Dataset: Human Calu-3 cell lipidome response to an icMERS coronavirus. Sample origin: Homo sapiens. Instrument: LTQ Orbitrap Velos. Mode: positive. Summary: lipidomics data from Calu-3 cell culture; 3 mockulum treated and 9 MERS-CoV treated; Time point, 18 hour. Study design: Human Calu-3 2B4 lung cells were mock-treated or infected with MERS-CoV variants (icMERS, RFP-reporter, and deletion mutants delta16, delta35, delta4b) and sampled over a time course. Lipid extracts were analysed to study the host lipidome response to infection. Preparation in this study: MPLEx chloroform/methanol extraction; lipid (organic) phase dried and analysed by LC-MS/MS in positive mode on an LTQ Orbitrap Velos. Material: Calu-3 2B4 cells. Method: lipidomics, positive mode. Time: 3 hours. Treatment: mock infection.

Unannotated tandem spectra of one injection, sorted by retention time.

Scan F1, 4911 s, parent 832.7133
{183.9753, 100}
{184.9377, 3}
{299.0982, 1}
{300.3382, 2}
{311.2764, 1}
{355.1018, 5}
{356.1098, 1}
{446.3636, 2}
{473.4227, 2}
{561.6339, 7}
{575.7045, 1}
{577.4556, 2}
{618.0443, 1}
{644.2879, 1}
{647.5880, 1}
{682.7538, 2}
{691.9658, 1}
{718.7386, 1}
{729.8793, 1}
{745.1036, 3}
{745.7891, 1}
{747.4908, 7}
{748.2343, 4}
{755.3108, 3}
{760.8898, 1}
{770.6856, 2}
{772.8702, 4}
{773.7082, 9}
{774.5631, 8}
{775.4733, 2}
{789.4818, 1}
{796.9600, 2}
{801.5714, 2}
{814.8006, 10}
{815.7906, 6}
{823.7730, 2}

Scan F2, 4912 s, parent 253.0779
{59.0360, 3}
{123.0685, 3}
{125.0180, 2}
{135.0870, 3}
{137.1410, 4}
{138.0951, 5}
{151.0067, 6}
{162.0202, 1}
{165.0882, 2}
{169.0638, 7}
{170.0264, 1}
{175.1626, 2}
{177.1219, 5}
{179.2325, 4}
{183.2294, 1}
{189.2066, 1}
{192.0482, 2}
{193.0143, 59}
{195.0986, 11}
{196.2202, 10}
{197.1394, 2}
{206.0944, 2}
{207.1857, 13}
{211.0174, 100}
{211.9256, 1}
{218.2483, 3}
{221.0852, 2}
{225.2319, 1}
{235.2765, 77}
{236.1694, 15}

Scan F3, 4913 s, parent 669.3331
{191.1940, 6}
{207.2452, 8}
{271.1612, 7}
{283.2749, 14}
{284.3398, 8}
{295.3433, 55}
{311.3237, 57}
{312.3490, 13}
{337.1873, 6}
{339.9364, 10}
{353.2709, 7}
{367.2200, 6}
{385.2780, 12}
{495.4052, 6}
{497.4319, 8}
{499.3518, 6}
{500.4455, 8}
{507.6074, 7}
{519.5892, 7}
{544.5092, 11}
{545.6763, 13}
{550.5113, 13}
{553.3496, 8}
{569.7867, 8}
{581.5086, 5}
{584.2761, 5}
{608.8004, 9}
{609.5067, 22}
{611.0283, 83}
{612.0440, 6}
{624.4225, 6}
{635.9203, 8}
{637.3972, 7}
{651.3754, 100}
{652.2591, 58}
{653.0099, 5}

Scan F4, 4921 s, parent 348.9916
{109.0340, 4}
{120.8554, 2}
{151.1434, 8}
{153.1479, 2}
{171.2016, 3}
{177.0204, 2}
{178.9270, 3}
{181.0926, 3}
{189.0744, 6}
{193.1877, 4}
{204.9947, 2}
{207.1258, 6}
{208.8722, 3}
{219.1601, 3}
{233.0964, 6}
{237.1726, 6}
{247.2488, 4}
{248.1029, 4}
{261.1265, 5}
{263.1654, 4}
{267.0333, 9}
{273.1057, 3}
{277.2376, 6}
{287.1643, 5}
{289.1513, 20}
{290.8326, 15}
{293.1427, 3}
{303.3384, 8}
{305.2326, 10}
{307.2410, 4}
{308.1213, 4}
{317.2764, 5}
{318.6701, 3}
{331.2401, 100}
{332.2015, 9}
{340.1721, 6}

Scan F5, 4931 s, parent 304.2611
{109.0819, 8}
{129.0012, 4}
{131.0868, 13}
{140.0555, 11}
{149.0121, 10}
{161.0663, 6}
{167.1937, 3}
{180.1908, 4}
{186.0011, 4}
{193.0844, 5}
{195.1100, 3}
{202.1785, 11}
{207.0385, 7}
{217.0873, 11}
{219.1512, 19}
{222.2529, 24}
{226.0997, 3}
{238.0654, 4}
{241.1670, 9}
{243.2676, 3}
{245.1927, 13}
{246.1092, 24}
{246.9975, 15}
{248.2498, 16}
{262.3029, 20}
{263.3092, 20}
{268.2200, 31}
{269.9559, 15}
{274.2800, 11}
{276.3379, 7}
{284.2284, 19}
{286.2477, 53}
{287.2174, 100}
{295.7057, 8}

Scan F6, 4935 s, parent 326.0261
{84.0014, 6}
{110.9778, 4}
{123.0679, 6}
{151.0876, 6}
{152.1519, 5}
{165.0244, 4}
{169.0869, 5}
{179.1935, 4}
{181.1328, 5}
{185.1106, 7}
{190.0773, 5}
{194.1655, 5}
{210.0510, 7}
{226.2043, 7}
{235.1696, 7}
{240.9402, 4}
{244.2093, 10}
{245.0556, 4}
{251.0071, 16}
{255.2042, 7}
{259.2707, 4}
{264.3034, 8}
{265.9425, 59}
{267.2216, 11}
{268.0977, 15}
{280.0958, 27}
{281.1813, 13}
{284.1797, 16}
{289.1078, 11}
{290.1599, 8}
{294.3012, 12}
{298.1685, 12}
{305.8488, 5}
{307.2498, 33}
{308.2895, 100}
{309.2194, 24}

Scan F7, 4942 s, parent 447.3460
{83.0362, 2}
{85.0748, 22}
{99.0298, 20}
{141.0459, 78}
{148.9456, 9}
{166.9631, 2}
{289.0731, 100}
{306.2603, 1}
{307.1753, 38}
{387.1773, 1}
{429.3439, 4}
{430.3152, 1}
{431.1168, 3}

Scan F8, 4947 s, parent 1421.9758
{573.7729, 44}
{608.1780, 11}
{783.4329, 22}
{821.5212, 28}
{849.4977, 7}
{856.5039, 18}
{870.4402, 22}
{871.4851, 19}
{923.7390, 27}
{959.2726, 24}
{983.2571, 13}
{1025.9915, 24}
{1112.8925, 69}
{1137.6455, 67}
{1151.2235, 42}
{1155.2994, 16}
{1223.5375, 11}
{1249.4761, 15}
{1285.3789, 57}
{1288.4838, 79}
{1290.4135, 25}
{1291.2970, 18}
{1340.6398, 20}
{1361.8724, 99}
{1363.4607, 100}
{1370.8702, 16}
{1386.3693, 28}
{1403.5759, 26}
{1404.8319, 24}
{1420.1459, 49}

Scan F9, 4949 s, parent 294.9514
{113.1283, 5}
{123.0865, 3}
{125.1236, 2}
{137.0841, 4}
{155.1380, 2}
{157.1124, 6}
{162.1603, 2}
{164.9205, 3}
{169.1164, 4}
{177.2190, 4}
{179.0755, 10}
{181.1842, 4}
{183.0875, 2}
{184.1836, 2}
{185.1703, 3}
{193.2106, 2}
{197.1401, 4}
{203.2536, 3}
{207.1743, 8}
{217.0829, 3}
{221.1715, 5}
{222.2454, 4}
{235.1962, 17}
{237.1949, 12}
{238.1396, 2}
{239.1795, 2}
{241.2029, 2}
{251.0472, 2}
{253.1770, 8}
{258.2560, 3}
{263.2686, 2}
{267.3158, 6}
{276.1152, 9}
{277.1822, 100}
{278.2017, 8}
{286.3223, 4}

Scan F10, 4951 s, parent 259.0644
{90.0403, 4}
{99.0059, 9}
{108.9786, 8}
{117.1187, 5}
{138.9402, 4}
{153.1684, 7}
{156.9226, 13}
{158.0962, 6}
{167.0860, 3}
{173.0172, 8}
{177.1083, 13}
{179.1493, 16}
{185.0499, 23}
{190.0533, 8}
{199.1113, 24}
{202.2186, 5}
{217.0477, 38}
{218.9140, 10}
{223.1555, 16}
{224.0261, 8}
{231.0112, 11}
{241.1870, 100}
{242.1095, 26}

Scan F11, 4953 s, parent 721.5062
{184.0222, 85}
{337.2595, 8}
{341.1141, 8}
{385.2409, 9}
{430.5298, 8}
{469.4975, 15}
{475.4158, 8}
{479.3710, 8}
{485.5129, 12}
{515.6224, 12}
{520.5202, 11}
{533.4350, 10}
{539.5288, 10}
{574.6033, 14}
{576.7935, 8}
{589.2043, 11}
{591.4094, 16}
{595.4750, 15}
{597.7722, 9}
{615.5536, 11}
{620.2758, 9}
{633.5118, 9}
{636.6069, 15}
{639.5242, 9}
{643.7590, 8}
{661.5532, 28}
{662.7722, 15}
{663.5436, 18}
{665.4387, 10}
{669.3949, 12}
{677.5260, 20}
{679.7082, 21}
{685.7141, 8}
{702.7462, 25}
{703.6918, 100}
{704.8203, 30}

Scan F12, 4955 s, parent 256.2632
{112.1016, 6}
{124.0920, 5}
{125.0989, 2}
{144.9988, 2}
{147.0416, 2}
{155.9769, 3}
{160.1024, 2}
{170.1163, 5}
{174.0244, 3}
{175.1543, 10}
{177.1136, 5}
{179.0843, 5}
{183.0271, 3}
{184.1027, 4}
{185.1735, 9}
{194.1768, 8}
{195.1787, 12}
{196.1472, 34}
{197.1032, 8}
{198.1678, 31}
{209.1920, 12}
{214.2373, 11}
{215.0385, 6}
{220.2018, 26}
{224.1255, 4}
{227.1427, 2}
{238.2027, 100}
{239.1419, 69}

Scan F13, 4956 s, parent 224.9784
{97.1249, 4}
{99.0199, 3}
{109.0696, 4}
{111.1397, 2}
{123.0347, 15}
{127.0043, 3}
{138.9755, 3}
{142.0566, 3}
{142.9543, 2}
{150.1577, 6}
{151.1318, 10}
{161.0075, 7}
{163.1021, 6}
{164.1693, 2}
{165.0947, 26}
{165.9772, 2}
{167.0124, 11}
{168.1440, 6}
{169.0193, 2}
{179.0712, 38}
{182.1435, 11}
{183.1984, 24}
{184.0392, 16}
{189.1969, 16}
{196.0793, 2}
{205.2407, 2}
{207.1089, 100}
{208.1466, 15}

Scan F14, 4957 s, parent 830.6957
{181.0154, 2}
{184.0046, 100}
{185.0852, 2}
{317.2024, 2}
{318.2976, 2}
{525.3412, 3}
{527.3626, 2}
{528.5394, 2}
{545.5398, 5}
{546.6185, 5}
{560.5943, 2}
{566.4996, 4}
{573.6173, 8}
{574.6237, 9}
{576.5676, 3}
{584.5898, 2}
{617.3346, 3}
{628.4995, 2}
{647.6111, 2}
{668.5370, 3}
{689.6939, 24}
{698.6718, 2}
{729.6741, 4}
{745.4873, 4}
{746.3286, 3}
{748.4680, 5}
{770.6274, 6}
{771.6536, 12}
{772.9163, 4}
{778.0406, 2}
{780.8210, 2}
{787.5753, 6}
{795.8132, 2}
{812.1966, 10}
{812.9529, 32}
{813.7072, 6}

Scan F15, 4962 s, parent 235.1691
{96.9905, 2}
{98.9416, 10}
{111.0922, 6}
{119.0948, 2}
{123.0539, 16}
{133.0063, 6}
{135.1764, 5}
{137.0773, 7}
{138.1153, 9}
{138.9516, 2}
{147.0893, 4}
{151.0331, 7}
{157.0916, 4}
{175.0414, 16}
{177.1072, 23}
{179.0939, 13}
{192.9567, 100}
{199.1585, 15}
{207.2413, 2}
{217.2511, 74}

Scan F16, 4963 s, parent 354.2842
{103.0052, 100}
{119.0813, 1}
{141.1681, 1}
{163.0189, 2}
{175.0980, 67}
{205.2326, 1}
{212.2005, 1}
{219.0866, 1}
{247.1055, 1}
{248.1133, 1}
{252.1268, 1}
{267.1634, 3}
{268.9033, 2}
{270.0966, 2}
{276.3333, 2}
{278.1470, 1}
{284.2296, 1}
{285.0342, 3}
{291.1929, 1}
{292.2119, 1}
{294.2022, 4}
{295.0468, 4}
{296.0702, 3}
{297.1153, 2}
{308.2716, 2}
{316.1208, 3}
{318.2061, 4}
{322.7001, 1}
{335.1533, 2}
{336.2438, 17}
{337.1910, 45}
{338.1324, 1}
{339.1552, 1}

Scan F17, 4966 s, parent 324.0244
{109.0757, 3}
{113.0102, 7}
{125.0491, 9}
{126.0564, 5}
{137.0226, 6}
{140.0139, 9}
{163.0411, 3}
{166.1151, 7}
{181.0630, 7}
{193.1572, 4}
{195.0923, 10}
{208.0854, 9}
{211.1894, 4}
{225.0852, 10}
{233.1867, 9}
{239.1249, 8}
{240.1630, 4}
{243.0979, 13}
{247.0693, 10}
{250.1349, 9}
{251.2672, 4}
{263.1550, 10}
{264.0514, 34}
{265.1218, 47}
{266.2549, 14}
{267.0525, 5}
{268.1602, 6}
{270.1964, 7}
{278.1354, 5}
{279.2823, 8}
{280.2184, 8}
{287.3383, 5}
{289.2769, 17}
{293.8136, 6}
{306.2235, 100}
{307.1290, 63}

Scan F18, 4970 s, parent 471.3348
{123.0771, 11}
{197.1629, 8}
{211.1898, 30}
{224.1393, 10}
{241.2823, 8}
{253.1335, 18}
{255.2897, 10}
{271.3075, 26}
{277.2627, 8}
{283.1785, 10}
{297.2648, 8}
{314.1897, 9}
{329.3088, 20}
{330.2392, 17}
{331.2875, 16}
{337.6596, 14}
{339.1898, 10}
{355.3584, 7}
{383.3664, 10}
{385.9439, 23}
{387.2748, 13}
{389.3428, 11}
{397.2748, 14}
{401.1039, 10}
{405.3820, 11}
{411.2832, 49}
{412.3682, 12}
{413.3626, 32}
{426.4263, 9}
{428.2928, 8}
{430.2456, 21}
{435.4161, 25}
{452.5210, 9}
{453.5371, 53}
{454.4650, 100}
{462.8270, 10}

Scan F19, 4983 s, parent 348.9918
{81.0048, 4}
{105.0907, 4}
{110.9511, 3}
{123.1037, 5}
{161.0222, 6}
{163.0339, 10}
{165.1624, 7}
{174.1970, 8}
{176.1810, 12}
{191.1751, 6}
{195.0978, 7}
{201.1179, 4}
{203.2224, 10}
{207.1169, 8}
{209.1374, 7}
{232.1486, 7}
{232.8566, 4}
{237.1005, 6}
{239.2803, 4}
{243.0627, 5}
{251.2084, 3}
{263.0863, 6}
{267.0695, 5}
{272.2671, 7}
{275.1801, 8}
{279.2937, 15}
{286.2115, 3}
{289.1653, 16}
{303.2783, 9}
{305.1234, 10}
{306.2868, 5}
{313.3860, 13}
{320.1094, 3}
{330.3692, 17}
{331.3310, 100}
{332.2992, 9}

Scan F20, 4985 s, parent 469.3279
{171.0636, 3}
{181.1944, 2}
{207.0999, 2}
{223.1005, 3}
{249.1894, 2}
{253.1705, 3}
{255.2310, 4}
{267.1402, 3}
{274.9203, 2}
{277.2274, 2}
{279.2980, 4}
{283.3537, 5}
{305.2607, 2}
{313.3331, 2}
{329.2708, 100}
{330.2015, 8}
{337.2457, 8}
{349.4149, 2}
{363.1113, 2}
{381.3275, 4}
{387.0750, 7}
{390.3950, 2}
{391.9343, 3}
{394.7358, 2}
{395.4757, 6}
{409.3733, 11}
{410.2559, 3}
{411.3582, 10}
{412.4396, 3}
{425.2746, 3}
{427.4579, 4}
{433.5114, 5}
{434.4968, 4}
{450.7333, 6}
{451.4283, 43}
{452.4503, 16}

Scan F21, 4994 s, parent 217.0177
{85.0487, 5}
{109.0394, 3}
{114.0150, 2}
{128.9691, 5}
{133.1734, 6}
{155.0249, 31}
{157.0647, 100}
{157.9451, 19}
{159.0405, 7}
{161.0612, 15}
{163.1839, 5}
{171.1402, 4}
{173.1295, 53}
{175.2135, 20}
{183.0848, 4}
{199.0793, 10}
{211.0630, 6}

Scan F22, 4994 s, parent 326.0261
{222.9943, 3}
{223.9778, 4}
{224.9788, 33}
{233.0353, 2}
{248.9732, 2}
{266.0053, 40}
{266.9893, 100}

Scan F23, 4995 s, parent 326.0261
{109.1202, 3}
{110.0427, 6}
{140.1487, 3}
{168.1544, 11}
{170.0632, 5}
{182.0208, 5}
{183.1912, 18}
{196.2098, 3}
{197.0947, 4}
{199.8653, 5}
{207.2221, 5}
{211.2143, 7}
{221.0573, 15}
{224.1318, 9}
{235.1163, 3}
{239.0305, 6}
{241.1753, 10}
{244.1001, 13}
{249.2642, 7}
{251.2150, 4}
{252.1156, 10}
{263.2873, 6}
{264.2066, 8}
{265.3164, 7}
{266.0704, 65}
{267.0631, 26}
{268.1246, 23}
{269.2588, 7}
{280.2466, 8}
{283.3363, 9}
{284.1588, 5}
{290.3580, 6}
{307.3784, 31}
{308.2308, 100}
{309.1786, 16}
{318.3235, 5}

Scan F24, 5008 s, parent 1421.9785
{575.5912, 41}
{784.1267, 11}
{821.5615, 64}
{845.5193, 30}
{849.6241, 82}
{853.7275, 10}
{875.9343, 96}
{882.0732, 37}
{934.9474, 33}
{948.0197, 95}
{996.0437, 36}
{1066.9602, 35}
{1077.7421, 42}
{1093.1687, 67}
{1205.4043, 15}
{1226.3987, 55}
{1235.2053, 71}
{1250.2001, 22}
{1260.5511, 13}
{1334.4696, 30}
{1337.0660, 41}
{1348.1653, 100}
{1359.8394, 25}
{1361.1860, 30}
{1362.4681, 25}
{1363.9171, 42}
{1385.0619, 19}
{1386.2620, 15}
{1399.7855, 29}
{1403.1487, 29}
{1404.3739, 42}

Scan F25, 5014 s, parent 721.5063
{183.9774, 63}
{369.2565, 10}
{415.3560, 10}
{419.3705, 8}
{427.4442, 13}
{453.2859, 10}
{455.3618, 12}
{547.5212, 21}
{567.5337, 10}
{579.7035, 8}
{580.6318, 12}
{593.9418, 11}
{595.5616, 9}
{597.5996, 16}
{601.6354, 10}
{605.4472, 10}
{606.5529, 12}
{621.3145, 10}
{623.5865, 9}
{633.4933, 10}
{636.2925, 15}
{637.4012, 17}
{643.5949, 14}
{647.3699, 9}
{658.7074, 8}
{661.4449, 34}
{663.5879, 29}
{664.4522, 13}
{677.7777, 36}
{679.6486, 24}
{685.5508, 26}
{686.8701, 18}
{698.6827, 10}
{702.7002, 19}
{703.6295, 100}
{704.5659, 34}

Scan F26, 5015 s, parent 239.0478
{95.0855, 2}
{116.9679, 70}
{117.9712, 27}
{120.9734, 3}
{124.1121, 5}
{125.0953, 3}
{134.9778, 2}
{135.9822, 2}
{136.9813, 3}
{138.0003, 77}
{138.1264, 2}
{138.9840, 6}
{139.1124, 3}
{151.1142, 2}
{151.1218, 2}
{152.8908, 3}
{156.0110, 6}
{162.0004, 37}
{164.1441, 3}
{179.0269, 56}
{179.0768, 3}
{179.1528, 4}
{180.0101, 5}
{180.9950, 48}
{181.0835, 3}
{182.1539, 29}
{195.0357, 10}
{196.0394, 47}
{196.1687, 9}
{197.0407, 100}
{215.2115, 2}
{221.1286, 4}
{221.2020, 6}
{222.1852, 7}

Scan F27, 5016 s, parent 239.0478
{73.0902, 2}
{84.1071, 2}
{101.0933, 1}
{109.0690, 5}
{123.1028, 3}
{128.9845, 2}
{133.0916, 10}
{138.1741, 2}
{151.1132, 4}
{161.1340, 1}
{177.1217, 5}
{178.0808, 3}
{179.0659, 89}
{180.1395, 1}
{181.0963, 10}
{182.1205, 5}
{193.1702, 13}
{195.0262, 3}
{196.0591, 15}
{197.0366, 37}
{203.1749, 5}
{207.2069, 1}
{211.2143, 1}
{221.2345, 100}
{222.1713, 7}

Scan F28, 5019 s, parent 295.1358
{96.8770, 22}
{110.0831, 23}
{123.0798, 41}
{124.9516, 21}
{137.9999, 42}
{149.1315, 43}
{169.0879, 28}
{178.9727, 49}
{179.0269, 100}
{180.9166, 35}
{207.0991, 52}
{221.1167, 42}
{222.1566, 25}
{230.9982, 22}
{239.1752, 27}
{272.0939, 23}
{272.1788, 27}
{277.1350, 41}
{277.2083, 58}
{278.2182, 29}

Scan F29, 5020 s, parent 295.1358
{96.9693, 3}
{115.0582, 4}
{117.1491, 3}
{121.1177, 5}
{123.1534, 9}
{125.0568, 6}
{135.0502, 2}
{137.1325, 4}
{151.0837, 8}
{156.9846, 2}
{158.1804, 3}
{159.1626, 4}
{163.1300, 2}
{177.0770, 6}
{179.1508, 9}
{181.0916, 5}
{183.1793, 2}
{189.2420, 4}
{190.2168, 2}
{191.2404, 3}
{193.1472, 4}
{207.1138, 3}
{209.1342, 4}
{219.2086, 6}
{222.1969, 3}
{223.0866, 4}
{234.9715, 16}
{236.1693, 3}
{237.1356, 15}
{239.1828, 5}
{258.8833, 7}
{265.3075, 3}
{269.0841, 2}
{277.2113, 100}
{278.1138, 3}
{279.3006, 4}

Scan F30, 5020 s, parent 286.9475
{96.0513, 2}
{98.9834, 2}
{104.9920, 100}
{122.0568, 2}
{177.0674, 21}
{204.9572, 4}
{205.0444, 5}
{222.9772, 2}
{224.9643, 4}
{254.0134, 2}

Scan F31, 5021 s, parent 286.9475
{95.0079, 3}
{104.9328, 90}
{105.8852, 4}
{113.0478, 4}
{123.1140, 9}
{125.1637, 7}
{133.0249, 3}
{135.0064, 5}
{139.0450, 31}
{152.1465, 8}
{155.0572, 2}
{157.0994, 17}
{169.1551, 12}
{170.0572, 17}
{176.1947, 5}
{177.0918, 5}
{190.0836, 3}
{199.1931, 4}
{201.9590, 13}
{203.1324, 9}
{205.0270, 27}
{212.7573, 9}
{223.2586, 9}
{225.1695, 30}
{227.1013, 52}
{228.9450, 27}
{231.0459, 12}
{241.1767, 6}
{243.7743, 18}
{245.0453, 20}
{251.2412, 5}
{252.2779, 13}
{259.1387, 21}
{269.1685, 100}
{270.2077, 50}
{278.6980, 11}

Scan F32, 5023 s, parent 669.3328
{165.9187, 8}
{181.1693, 14}
{251.1142, 8}
{277.2647, 14}
{283.2505, 44}
{284.2956, 21}
{295.3141, 46}
{311.2437, 100}
{312.3017, 19}
{340.0865, 17}
{365.2009, 11}
{381.4247, 9}
{403.2573, 8}
{439.2925, 10}
{469.4101, 8}
{488.4966, 14}
{495.5268, 7}
{515.5106, 8}
{539.4720, 7}
{544.8895, 7}
{547.6928, 9}
{551.3939, 10}
{555.2458, 7}
{584.2128, 8}
{587.3729, 21}
{609.4026, 32}
{611.0631, 73}
{611.8860, 12}
{623.5566, 15}
{624.5577, 15}
{633.6202, 43}
{639.3026, 13}
{647.2624, 8}
{650.6698, 62}
{651.6752, 93}
{652.4293, 59}

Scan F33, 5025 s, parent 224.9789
{85.1082, 6}
{95.0842, 3}
{107.0384, 2}
{114.1293, 3}
{123.0489, 5}
{125.0794, 3}
{137.0628, 4}
{138.1184, 1}
{140.0919, 2}
{147.1841, 2}
{161.1050, 6}
{165.0811, 12}
{167.1059, 5}
{168.1831, 18}
{182.1198, 4}
{183.1559, 25}
{184.0368, 10}
{189.2195, 7}
{190.1374, 5}
{191.2046, 2}
{197.2199, 7}
{207.2346, 100}
{208.2350, 11}

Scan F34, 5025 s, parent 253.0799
{98.0959, 3}
{103.0379, 3}
{108.9263, 38}
{116.9678, 32}
{121.1018, 4}
{123.0790, 4}
{126.9369, 8}
{132.9628, 18}
{138.1281, 9}
{139.1111, 6}
{150.9556, 18}
{150.9735, 6}
{151.1116, 3}
{154.2038, 3}
{168.9840, 100}
{178.1588, 6}
{179.1443, 3}
{193.0022, 24}
{193.0977, 4}
{193.1332, 5}
{195.0999, 6}
{196.1693, 42}
{211.0307, 17}
{235.1316, 4}
{235.1669, 8}
{235.2176, 5}
{236.2002, 15}

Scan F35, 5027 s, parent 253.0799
{97.9168, 1}
{123.1357, 1}
{136.9742, 1}
{138.0952, 10}
{139.0016, 1}
{150.1401, 1}
{151.0510, 7}
{157.1635, 3}
{161.1535, 1}
{168.9507, 10}
{171.0841, 1}
{175.1325, 2}
{179.1230, 4}
{180.0994, 3}
{188.9404, 3}
{192.9991, 67}
{194.0637, 2}
{195.0554, 14}
{196.1349, 9}
{210.0886, 7}
{211.0364, 99}
{211.7570, 2}
{217.2392, 13}
{218.2706, 5}
{225.1229, 6}
{235.1603, 100}
{236.2562, 17}
{236.9362, 1}

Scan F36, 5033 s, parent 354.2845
{102.9872, 100}
{112.9328, 1}
{137.1322, 2}
{163.0766, 1}
{166.1596, 2}
{175.0129, 72}
{181.9785, 2}
{222.1612, 2}
{227.0811, 1}
{239.0510, 2}
{266.1763, 1}
{267.1383, 2}
{269.0561, 1}
{272.7415, 1}
{280.2423, 3}
{285.0986, 1}
{292.3310, 1}
{294.2869, 4}
{295.2256, 2}
{296.1801, 4}
{308.2296, 1}
{311.1996, 3}
{312.2760, 2}
{318.2153, 3}
{336.2280, 26}
{337.2348, 31}

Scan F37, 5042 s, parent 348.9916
{81.0556, 7}
{97.0354, 3}
{99.0900, 3}
{109.0365, 2}
{111.9036, 2}
{123.0949, 7}
{133.0594, 5}
{153.0531, 3}
{166.1895, 3}
{176.9964, 3}
{179.2208, 5}
{181.2071, 3}
{187.1813, 2}
{193.1236, 6}
{203.1117, 3}
{205.1977, 3}
{225.2408, 4}
{247.2279, 4}
{263.0840, 2}
{265.2776, 2}
{267.1970, 9}
{271.2868, 2}
{274.3295, 2}
{276.2452, 3}
{289.0789, 15}
{290.1563, 11}
{291.1893, 13}
{303.3026, 2}
{304.2074, 8}
{305.0654, 12}
{306.1055, 5}
{313.2138, 9}
{321.3527, 5}
{331.3249, 100}
{332.2170, 12}
{340.3747, 9}

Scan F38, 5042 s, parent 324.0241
{107.0503, 1}
{112.0735, 1}
{136.1679, 1}
{222.9767, 17}
{238.9997, 6}
{264.0029, 41}
{264.9869, 100}
{265.9875, 3}
{268.1663, 1}
{282.9994, 1}
{303.0431, 1}
{306.1681, 2}

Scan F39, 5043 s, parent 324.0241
{97.0908, 3}
{107.0472, 5}
{121.0070, 5}
{141.0474, 10}
{152.0295, 4}
{164.1876, 6}
{180.1581, 5}
{181.1170, 11}
{194.1638, 3}
{196.0870, 5}
{198.2188, 4}
{207.1985, 5}
{209.1164, 7}
{210.1109, 4}
{216.1643, 11}
{225.2276, 4}
{236.2719, 3}
{238.9186, 13}
{243.0923, 5}
{247.1750, 8}
{248.1169, 4}
{249.3074, 5}
{250.1864, 4}
{261.1321, 6}
{263.2132, 25}
{264.1863, 41}
{265.1314, 33}
{266.2458, 17}
{278.3503, 6}
{280.1464, 6}
{282.2939, 11}
{287.2652, 6}
{295.0689, 5}
{296.2929, 9}
{306.2317, 100}
{307.2637, 49}

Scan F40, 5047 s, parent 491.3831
{133.1287, 3}
{179.0316, 3}
{185.0296, 3}
{253.2639, 4}
{257.1224, 3}
{285.2084, 3}
{289.3235, 3}
{291.2390, 4}
{305.2507, 3}
{327.0048, 4}
{341.2390, 4}
{376.3215, 3}
{379.3168, 5}
{389.4200, 5}
{390.2300, 3}
{391.3652, 4}
{392.3706, 3}
{395.2764, 3}
{403.4603, 4}
{405.9948, 3}
{407.1025, 4}
{409.2214, 17}
{410.2712, 4}
{417.3024, 6}
{431.3492, 28}
{433.3315, 12}
{434.5014, 3}
{435.3152, 9}
{447.4098, 3}
{454.3175, 5}
{455.5217, 9}
{459.5173, 3}
{473.5165, 100}
{474.4900, 24}
{482.3696, 5}
{483.4519, 3}
